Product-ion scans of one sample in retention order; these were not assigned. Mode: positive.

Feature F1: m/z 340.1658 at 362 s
mz,intensity
132.996,17
159.012,14
169.032,16
171.012,20
172.991,22
176.986,51
183.048,14
185.028,18
187.006,33
189.006,17
191.001,100
192.004,18
192.999,22
201.022,19
205.017,31
227.038,32
241.053,22
340.166,21

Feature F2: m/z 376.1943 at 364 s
mz,intensity
331.137,7
333.152,18
334.172,6
335.168,100
336.170,12

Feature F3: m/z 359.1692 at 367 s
mz,intensity
55.055,6
319.195,87
337.205,100
357.150,9
359.168,67

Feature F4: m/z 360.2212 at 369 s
mz,intensity
84.961,6
232.929,8
308.808,7
319.195,100
320.198,14
337.206,80
338.210,13

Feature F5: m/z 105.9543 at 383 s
mz,intensity
64.928,100
64.955,4
65.941,17
97.008,18

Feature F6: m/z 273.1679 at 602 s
mz,intensity
82.023,7
84.960,14
155.958,6
232.929,18
273.168,100

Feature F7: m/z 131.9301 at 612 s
mz,intensity
72.938,25
88.005,100
89.003,51
90.904,13
90.948,9
97.010,53
98.008,30
99.004,6
113.964,13
115.965,18
117.960,9
122.020,14

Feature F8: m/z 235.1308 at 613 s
mz,intensity
84.960,10
138.978,3
171.033,8
189.044,10
195.850,3
215.268,3
230.957,6
235.131,100

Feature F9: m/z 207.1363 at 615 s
mz,intensity
84.960,32
102.971,5
115.965,100
125.987,5
133.975,31
143.997,7
165.114,5
165.991,6
184.002,11
207.137,8

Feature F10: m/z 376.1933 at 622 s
mz,intensity
331.136,7
333.151,19
334.168,9
335.167,100
336.172,17

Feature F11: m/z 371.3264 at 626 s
mz,intensity
57.071,6
71.941,4
85.055,4
86.097,8
184.074,42
264.269,18
268.264,100
269.267,16
299.229,4

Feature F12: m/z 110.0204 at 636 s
mz,intensity
77.999,11
87.005,100
88.005,9
96.010,11
97.010,6

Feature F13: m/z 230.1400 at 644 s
mz,intensity
53.923,3
128.012,4
148.087,11
192.079,4
230.140,100

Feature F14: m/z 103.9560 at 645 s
mz,intensity
60.082,6
62.930,100

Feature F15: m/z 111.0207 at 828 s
mz,intensity
55.055,5
69.046,5
70.066,24
77.999,6
79.000,4
83.061,5
87.005,65
88.005,100
89.003,26
96.010,4
97.010,44
98.008,16

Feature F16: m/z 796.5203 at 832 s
mz,intensity
71.074,6
86.097,47
95.086,4
125.000,7
146.982,31
162.956,31
184.074,100
185.077,7

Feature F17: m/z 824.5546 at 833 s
mz,intensity
64.888,6
71.087,5
86.097,54
125.000,8
146.982,10
162.956,27
184.074,100
185.078,7
498.828,8

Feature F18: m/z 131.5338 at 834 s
mz,intensity
62.930,9
77.999,4
87.005,31
88.005,100
89.003,31
97.010,51
98.008,17
113.964,8
115.965,18
117.960,6
121.967,7

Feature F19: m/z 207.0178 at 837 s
mz,intensity
115.964,100
116.973,5
133.975,33
165.991,7
184.002,12

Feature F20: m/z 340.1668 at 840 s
mz,intensity
132.996,20
159.012,16
169.032,13
171.012,16
172.991,21
176.986,51
183.048,12
185.027,16
187.006,30
189.006,15
191.001,100
192.003,18
192.999,20
201.022,15
205.017,33
227.038,32
241.053,19
340.166,21

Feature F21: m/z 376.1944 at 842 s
mz,intensity
331.136,5
333.151,22
334.171,8
335.167,100
336.170,13

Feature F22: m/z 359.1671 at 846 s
mz,intensity
70.959,5
72.938,8
90.949,6
146.989,5
165.000,7
166.979,7
175.021,6
178.979,8
192.996,6
215.053,5
221.027,6
227.054,6
253.069,6
308.808,6
319.195,39
337.206,40
357.152,13
359.168,100

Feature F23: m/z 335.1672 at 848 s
mz,intensity
53.038,2
56.943,1
70.959,2
72.938,4
84.961,3
90.948,2
146.991,2
215.053,2
237.058,5
255.070,5
281.097,2
283.115,5
298.068,2
329.119,3
331.136,10
333.115,3
333.152,31
335.168,100

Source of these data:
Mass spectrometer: Q Exactive
Method: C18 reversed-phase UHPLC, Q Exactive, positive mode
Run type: blank
Title: Lab Serum Samples - No Phree Kit 020520
